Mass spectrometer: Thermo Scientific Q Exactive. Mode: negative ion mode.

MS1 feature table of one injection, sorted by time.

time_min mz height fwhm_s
16.10 135.895 5.9e4 29
16.10 145.050 4.1e4 34
16.11 228.931 8.3e4 37
16.11 211.882 5.3e4 25
16.11 77.015 4.9e4 8
16.12 294.903 6.5e4 35
16.13 96.960 9.0e4 76
16.13 155.065 4.7e4 3
16.13 334.896 4.3e4 32
16.13 162.893 4.1e4 53
16.15 145.970 7.6e4 74
16.16 146.909 5.1e4 19
16.17 134.894 4.4e5 30
16.17 136.892 1.5e5 29
16.17 155.065 4.5e4 2
16.20 131.035 6.0e4 88
16.23 116.934 4.0e5 123
16.23 140.998 4.5e4 7
16.25 217.836 6.3e4 40
16.26 272.883 5.9e4 21
16.26 241.012 5.6e4 56
16.27 147.022 5.4e4 7
16.28 215.837 1.4e5 67
16.29 98.972 1.5e5 22
16.30 155.065 5.9e4 7
16.31 141.070 4.5e5 3
16.32 271.998 1.4e5 103
16.37 270.003 3.7e5 115
16.38 147.023 4.6e4 12
16.42 133.014 5.9e4 32
16.44 155.065 7.3e4 11
16.46 141.070 3.4e5 3
16.46 239.039 1.6e5 24
16.46 141.029 4.5e4 6
16.51 367.046 4.3e4 70
16.57 77.015 6.1e4 95
16.60 141.070 3.1e5 8
16.62 141.070 2.4e5 4
16.63 140.964 2.6e5 4
16.64 365.051 1.0e5 83
